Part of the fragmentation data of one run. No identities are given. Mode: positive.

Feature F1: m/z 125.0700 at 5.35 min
m/z,RA [%]
125.0714,100
84.9615,51
79.0545,38
84.9463,21
102.9692,16

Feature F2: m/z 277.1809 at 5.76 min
m/z,RA [%]
221.1175,100
165.0517,99
222.1170,49
175.0355,32
185.0836,26
193.1228,19
207.0734,6

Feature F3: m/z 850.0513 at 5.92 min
m/z,RA [%]
807.9989,100
850.0494,43
359.9491,23
543.9186,16
474.7446,15
104.0534,13
267.1167,13
317.1321,13
433.7326,12
216.9512,11

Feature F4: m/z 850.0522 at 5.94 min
m/z,RA [%]
808.0021,100
808.9726,31
808.9399,25
432.9247,19
523.9504,19
675.9796,17
364.1466,16
272.0788,15
513.2811,15
228.1396,15

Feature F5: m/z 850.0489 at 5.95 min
m/z,RA [%]
808.0035,100
850.0363,32
120.0840,16
299.9731,14
808.9935,14
675.9470,14
807.9056,13
592.0437,13
391.9764,11
231.0857,11

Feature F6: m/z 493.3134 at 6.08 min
m/z,RA [%]
493.3138,100
257.0893,10
223.1629,8
438.3071,7
473.3154,7
200.1669,6
229.1622,6
245.1227,6
490.3600,5
299.1616,5

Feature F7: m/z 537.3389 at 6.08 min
m/z,RA [%]
537.3397,100
185.0854,8
513.0716,7
104.0524,6
325.0451,6
227.1715,6
176.0587,5
293.2060,5
535.2483,5
370.0352,5

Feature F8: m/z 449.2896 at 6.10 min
m/z,RA [%]
449.2925,100
158.0633,6
447.2652,5

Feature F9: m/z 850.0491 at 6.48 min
m/z,RA [%]
808.0015,100
850.0519,57
808.9948,31
675.9647,23
583.9805,18
411.9332,17
214.0874,16
431.9450,16
377.2303,15
495.9023,15

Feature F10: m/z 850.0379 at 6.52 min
m/z,RA [%]
807.9971,100
809.0180,57
850.0483,42
675.9721,41
583.9907,21
265.0288,20
175.9774,19
164.0270,19
227.1816,19
133.0834,18

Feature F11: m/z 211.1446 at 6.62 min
m/z,RA [%]
211.1443,100
183.1458,9

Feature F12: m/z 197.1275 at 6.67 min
m/z,RA [%]
197.1249,100
169.1285,25
151.9804,9
98.0568,6

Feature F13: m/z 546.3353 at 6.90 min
m/z,RA [%]
487.2932,100
375.1715,62
263.0487,53
376.1751,38
431.2421,35
488.2961,26
319.1105,23
431.2108,15
158.9071,8
487.1722,7

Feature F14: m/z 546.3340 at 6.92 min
m/z,RA [%]
375.1720,100
487.2942,68
319.1083,40
488.3008,39
431.2291,25
263.0269,19
375.1270,18
376.1745,17
487.2335,13
377.1720,10

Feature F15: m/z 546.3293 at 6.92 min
m/z,RA [%]
487.2973,100
375.1715,35
319.1094,31
488.3025,25
376.1805,23
431.2349,20
263.0493,14
431.1859,11
320.1149,10
489.2950,10

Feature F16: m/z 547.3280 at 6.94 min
m/z,RA [%]
487.2967,100
488.3002,42
375.1720,30
431.2354,22
263.0431,19
319.1119,18
509.2768,13
487.1836,11
119.0816,10
432.2368,10

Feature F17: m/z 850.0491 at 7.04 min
m/z,RA [%]
808.0072,100
850.0365,59
676.9838,26
808.9888,23
233.9050,21
583.9594,21
198.1134,19
194.0054,18
182.1470,17
329.2908,17

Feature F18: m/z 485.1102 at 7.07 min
m/z,RA [%]
485.1037,100
225.0617,22
319.1073,21
169.0519,20
213.0177,20
210.9980,17
155.0844,15
431.2538,14
363.1441,13
243.1613,11

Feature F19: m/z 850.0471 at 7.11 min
m/z,RA [%]
807.9980,100
850.0442,39
320.9244,16
808.9541,13
236.9771,13
133.0901,12
343.2382,12
372.1045,11
267.9568,10
248.9190,10

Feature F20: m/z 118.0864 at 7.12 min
m/z,RA [%]
118.0871,100

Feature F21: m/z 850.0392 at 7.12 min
m/z,RA [%]
808.0012,100
850.0419,47
675.9822,32
431.9401,24
543.9566,21
808.9913,21
319.9381,18
231.0923,17
809.0295,16
155.9820,16

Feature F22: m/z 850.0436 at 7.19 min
m/z,RA [%]
808.0066,100
850.0541,72
422.2060,17
359.9577,15
655.9849,14
563.9844,14
552.5172,14
299.9194,14
245.9263,13
436.9370,13

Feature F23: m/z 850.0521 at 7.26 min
m/z,RA [%]
808.0034,100
523.9416,19
807.9203,14
225.1636,13
840.9947,13
471.9873,12
231.1184,12
399.1130,12
579.5135,12
207.0550,12

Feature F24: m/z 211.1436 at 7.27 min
m/z,RA [%]
211.1432,100
184.1529,5

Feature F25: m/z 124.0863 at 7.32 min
m/z,RA [%]
124.0872,100
123.0957,12

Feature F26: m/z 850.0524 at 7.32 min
m/z,RA [%]
807.9924,100
850.0497,49
696.0023,21
571.0509,16
583.9785,16
336.9388,15
562.2024,15
319.9282,13
676.0118,13
451.9691,12

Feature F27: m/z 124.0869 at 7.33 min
m/z,RA [%]
124.0905,100
124.0637,29
123.0870,23
124.0169,11
123.9613,5

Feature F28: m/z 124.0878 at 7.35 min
m/z,RA [%]
124.0875,100
107.0583,18

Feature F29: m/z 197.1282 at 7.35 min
m/z,RA [%]
197.1291,100
142.9897,4

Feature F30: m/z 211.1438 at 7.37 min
m/z,RA [%]
211.1404,100
182.0954,11
184.1502,9
193.0716,9

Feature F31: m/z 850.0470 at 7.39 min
m/z,RA [%]
807.9875,100
850.0355,61
809.0152,46
675.9913,42
283.0921,36
287.9945,31
656.0191,27
695.9824,27
808.8732,27
247.0079,26

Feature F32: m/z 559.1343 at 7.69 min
m/z,RA [%]
559.1351,100
373.1064,18
375.0867,10
374.0868,9
283.0576,8
268.9928,8
518.9854,7
226.0453,7
282.3023,7
371.0778,7

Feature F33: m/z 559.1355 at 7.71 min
m/z,RA [%]
559.1320,100
373.1017,16
227.0471,10
371.1027,7
223.0611,7
208.0403,6
372.0954,6
360.1916,6
359.0745,5
370.3072,5

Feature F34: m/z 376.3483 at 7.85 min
m/z,RA [%]
341.3094,100
267.2693,51
342.3097,32
359.3061,23
360.2531,16
104.0495,14
374.2828,14
109.1051,13
179.1811,12
278.1634,12

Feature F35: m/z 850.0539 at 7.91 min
m/z,RA [%]
807.9995,100
850.0501,44
807.9289,24
675.9770,22
809.0151,14
359.9557,13
563.9851,13
451.9695,11
200.8586,11
579.5229,11

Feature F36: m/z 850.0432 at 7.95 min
m/z,RA [%]
808.0028,100
850.0471,60
675.9885,19
808.9860,17
248.9234,17
807.1580,17
238.9586,14
563.8969,14
217.0161,13
563.9670,13

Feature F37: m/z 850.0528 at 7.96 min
m/z,RA [%]
807.9943,100
850.0541,50
808.9863,20
675.9927,16
225.1107,15
809.0277,15
544.9587,13
247.9308,11
809.9320,11
172.1355,11

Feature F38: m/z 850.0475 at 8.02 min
m/z,RA [%]
808.0052,100
675.9815,35
808.9988,33
850.0536,31
655.9793,20
178.0017,18
676.1486,17
563.8896,16
708.4944,15
304.1443,14

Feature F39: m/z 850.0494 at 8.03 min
m/z,RA [%]
808.0027,100
675.9808,14
227.9280,13
655.9558,11
717.0173,11
317.9517,10
808.6126,10
635.9682,10
656.0377,10
474.7459,10

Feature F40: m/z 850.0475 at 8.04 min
m/z,RA [%]
808.0010,100
850.0435,61
809.0260,44
808.9979,43
807.8958,25
328.9627,22
298.9241,20
431.9464,20
319.9020,19
676.8884,18

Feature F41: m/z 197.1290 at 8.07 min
m/z,RA [%]
169.1291,100
80.9441,51

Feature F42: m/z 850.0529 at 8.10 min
m/z,RA [%]
808.0081,100
850.0555,17
317.9521,13
388.9527,12
807.8922,12
566.3205,12
675.9639,11
223.1074,10
161.0187,9
236.9548,9

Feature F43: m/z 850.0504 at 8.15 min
m/z,RA [%]
807.9882,100
850.0466,32
807.9281,28
809.0031,23
212.1046,11
675.9574,11
810.0009,10
563.8887,9
451.9655,9
500.9650,8

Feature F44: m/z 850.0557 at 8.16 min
m/z,RA [%]
808.0087,100
850.0506,56
236.9587,31
471.9661,28
675.9791,28
219.1034,24
808.9973,18
245.9393,18
563.9755,16
432.9069,15

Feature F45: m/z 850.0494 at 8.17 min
m/z,RA [%]
807.9968,100
299.9298,17
248.9150,14
675.9618,11
585.9908,11
810.0125,11
216.0523,10
476.9240,10
245.9388,10
635.9706,10

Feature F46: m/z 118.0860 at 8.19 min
m/z,RA [%]
118.0885,100
100.0766,19

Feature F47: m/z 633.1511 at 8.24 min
m/z,RA [%]
633.1448,100
373.1006,29
224.0639,19
447.1063,14
268.9996,12
373.0705,11
337.2171,11
178.0132,11
371.1111,10
284.9777,10

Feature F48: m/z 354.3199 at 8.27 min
m/z,RA [%]
331.3054,100
258.2299,20
131.0819,18
158.0888,18
329.3052,17
333.2814,13

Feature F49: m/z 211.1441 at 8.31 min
m/z,RA [%]
164.1472,100
86.0944,64
183.1385,50

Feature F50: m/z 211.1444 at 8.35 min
m/z,RA [%]
211.1434,100
211.0845,17

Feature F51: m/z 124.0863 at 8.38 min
m/z,RA [%]
124.0875,100
83.0605,9

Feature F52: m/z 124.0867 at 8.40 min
m/z,RA [%]
124.0878,100
123.9585,11
123.0825,5

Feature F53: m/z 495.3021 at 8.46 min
m/z,RA [%]
139.0639,100
211.1079,100
285.8150,73
421.2391,70
442.1420,69
325.0927,64
379.3318,62
475.4612,61
239.1181,60
323.0598,56

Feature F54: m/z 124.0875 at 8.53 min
m/z,RA [%]
124.0859,100
124.0387,5
123.0921,4
123.9639,3

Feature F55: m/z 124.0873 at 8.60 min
m/z,RA [%]
124.0867,100
123.0953,11
123.0825,11
123.0562,4

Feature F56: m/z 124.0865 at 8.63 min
m/z,RA [%]
124.0866,100
124.0385,10
123.0786,7
123.9671,3

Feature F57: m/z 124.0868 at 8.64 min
m/z,RA [%]
124.0871,100
115.9639,5

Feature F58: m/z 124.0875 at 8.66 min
m/z,RA [%]
124.0873,100
124.0618,14
123.8180,7
123.0758,6
124.3128,4

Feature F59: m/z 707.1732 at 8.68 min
m/z,RA [%]
707.1667,100
537.4819,47
374.0966,24
373.0952,24
357.0660,20
371.0949,16
447.1179,13
355.0851,12
537.4236,12
223.0549,10

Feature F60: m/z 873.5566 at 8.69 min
m/z,RA [%]
873.5561,100
617.3120,25
617.2630,10
271.2245,9
405.1270,8
301.0950,8
455.2512,8
659.3893,8
313.2389,7
778.4240,7

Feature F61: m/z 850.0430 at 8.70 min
m/z,RA [%]
807.9938,100
850.0456,45
808.9913,23
675.9783,19
359.9430,15
523.9259,11
439.2452,10
281.0781,9
411.9413,9
423.1881,9

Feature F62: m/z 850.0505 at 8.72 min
m/z,RA [%]
808.0010,100
850.0530,42
809.0106,28
340.9266,8
319.9314,8
451.9560,8
563.9434,8
472.9491,7
807.9213,7
175.1343,7

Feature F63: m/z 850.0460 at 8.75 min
m/z,RA [%]
807.9971,100
850.0571,36
808.9988,19
675.9781,11
276.9896,10
339.9402,9
583.9668,8
807.8577,8
470.9580,7
286.9065,7

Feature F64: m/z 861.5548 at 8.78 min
m/z,RA [%]
471.2414,100
415.1779,87
163.1092,60
749.4362,52
637.3053,48
527.3088,44
528.2966,37
693.3577,30
731.4292,27
365.1975,23

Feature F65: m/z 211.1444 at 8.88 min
m/z,RA [%]
211.1408,100
183.1402,9
98.0580,9

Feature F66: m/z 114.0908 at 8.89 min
m/z,RA [%]
114.0911,100
114.0640,12

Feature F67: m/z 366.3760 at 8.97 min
m/z,RA [%]
366.3774,100
349.3465,30
284.2749,22
364.3075,20
174.0494,14
167.1256,13
251.2119,12
331.3540,12
125.1047,11
244.8381,9

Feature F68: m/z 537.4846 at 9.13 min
m/z,RA [%]
537.4851,100
282.2809,28
281.3118,11
207.2048,8
299.3144,8
112.1221,8
97.0783,8
239.2326,8
128.1326,7
498.4510,7

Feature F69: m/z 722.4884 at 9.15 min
m/z,RA [%]
663.4506,100
664.4567,93
551.3254,54
496.2676,43
495.2658,37
439.1935,34
607.3811,32
383.1404,24
384.1376,22
327.0772,20

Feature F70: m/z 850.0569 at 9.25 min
m/z,RA [%]
808.0132,100
850.0532,59
808.9920,40
233.1750,27
809.9988,23
676.0242,18
299.9250,18
675.9778,17
117.0964,15
245.9348,14

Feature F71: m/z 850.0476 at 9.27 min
m/z,RA [%]
807.9999,100
850.0457,39
809.0045,25
232.9193,15
675.9949,14
371.0934,14
233.1746,11
808.9374,11
675.8818,11
281.0094,10

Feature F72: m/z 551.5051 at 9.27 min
m/z,RA [%]
551.5055,100
111.1155,15
137.1376,14
151.1378,14
209.0125,13
122.0941,12
165.1702,10
236.2491,10
97.1012,8
109.1026,7

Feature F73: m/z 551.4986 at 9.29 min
m/z,RA [%]
551.5023,100
123.1090,16
313.2720,10
205.2007,9
253.2522,9
199.0282,9
95.0846,8
296.3401,7
137.1331,6
282.2785,5

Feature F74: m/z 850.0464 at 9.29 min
m/z,RA [%]
808.0082,100
850.0505,23
808.9835,14
807.8905,12
675.9876,8
563.9681,8
175.1348,7
227.9225,6
247.1113,6
349.2296,6

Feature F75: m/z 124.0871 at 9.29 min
m/z,RA [%]
124.0861,100
105.0680,8

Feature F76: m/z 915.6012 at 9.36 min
m/z,RA [%]
915.5977,100
631.3225,20
673.3831,8
286.2447,8
405.1223,8
341.2917,7
687.3782,7
647.3328,5
646.3578,5
343.3155,5

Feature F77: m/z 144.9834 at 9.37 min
m/z,RA [%]
144.9800,100
121.9652,45
131.9502,18
122.9714,14
85.0164,8

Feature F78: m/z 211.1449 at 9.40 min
m/z,RA [%]
211.1464,100
113.0605,5

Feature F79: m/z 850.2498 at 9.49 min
m/z,RA [%]
371.0975,100
355.0701,98
372.1021,46
445.1193,45
808.0143,44
299.0615,43
285.0085,37
373.0984,31
359.0237,29
357.0694,26

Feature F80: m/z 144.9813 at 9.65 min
m/z,RA [%]
144.9846,100
121.9665,49
103.9570,23
135.9641,13
114.9382,8
124.1278,8

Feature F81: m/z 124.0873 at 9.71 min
m/z,RA [%]
124.0859,100
124.0582,10
123.0956,5
123.0744,4
124.0431,3

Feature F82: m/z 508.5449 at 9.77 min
m/z,RA [%]
508.5435,100
256.2589,12
254.2513,6
284.2956,6
89.0602,5
251.0792,5
270.2516,4
256.2268,4
97.1051,4
253.2646,3

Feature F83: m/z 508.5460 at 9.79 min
m/z,RA [%]
508.5435,100
254.2422,9
256.2704,9
282.2821,8
447.4017,8
283.2097,7
166.0227,6
183.2029,6
282.2050,6
353.3419,6

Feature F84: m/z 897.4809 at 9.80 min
m/z,RA [%]
563.2289,100
675.3362,81
619.2919,70
620.2993,56
729.2936,48
730.2910,44
564.2443,41
163.1102,31
205.1272,29
231.1027,28

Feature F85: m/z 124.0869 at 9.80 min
m/z,RA [%]
124.0844,100
123.0883,13
124.1182,3

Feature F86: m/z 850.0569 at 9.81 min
m/z,RA [%]
808.0056,100
850.0450,62
809.0075,23
675.9781,17
543.9648,8
676.9891,7
299.9259,7
810.0276,6
583.9599,6
359.9451,6

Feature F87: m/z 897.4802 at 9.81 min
m/z,RA [%]
563.2336,100
564.2252,53
619.2972,50
675.3527,44
729.2776,33
163.1046,29
620.2855,20
219.1771,18
731.4155,18
415.1884,15

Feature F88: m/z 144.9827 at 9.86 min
m/z,RA [%]
121.9670,100
144.9798,52
123.9330,10
133.1374,5

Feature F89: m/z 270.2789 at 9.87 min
m/z,RA [%]
270.2825,100
152.0308,20
252.1449,17
122.9864,15
228.1040,11

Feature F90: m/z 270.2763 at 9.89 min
m/z,RA [%]
270.2791,100
270.0605,24
268.9822,10
270.1125,10
270.2177,8
269.2090,2

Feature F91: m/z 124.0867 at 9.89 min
m/z,RA [%]
124.0859,100
124.0549,19
124.0315,7
123.9708,7

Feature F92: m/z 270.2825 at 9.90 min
m/z,RA [%]
270.2796,100
242.2409,15
233.0697,13
81.0535,5

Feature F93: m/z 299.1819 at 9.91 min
m/z,RA [%]
299.1848,100
298.1335,9
299.2321,8
298.1875,7

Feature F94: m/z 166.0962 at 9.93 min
m/z,RA [%]
166.0995,100
124.0833,18
120.0818,12
142.9654,10
107.0687,9
148.0778,9
125.0654,5

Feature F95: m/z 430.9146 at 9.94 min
m/z,RA [%]
226.9532,100
158.9651,13
294.9447,11
362.9454,6
362.9159,5
90.9761,5
130.1005,4
227.9522,4
245.0511,3
388.2641,3

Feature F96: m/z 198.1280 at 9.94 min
m/z,RA [%]
198.1245,100
91.0550,67
181.1053,12
93.9025,4

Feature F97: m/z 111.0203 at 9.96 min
m/z,RA [%]
97.0078,100
99.0119,100
100.0134,87
106.0171,69
87.0035,49
89.0026,47
87.9735,43
111.0184,42
102.9550,38
99.9070,29

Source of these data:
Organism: Staphylococcus epidermidis
Mass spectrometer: maXis
Medium: Tryptic Soy Broth
Material: bacterial culture supernatant extract
Extract: methanol
Setting: healthy human skin isolate
Title: Staphylococcus healthy skin isolates
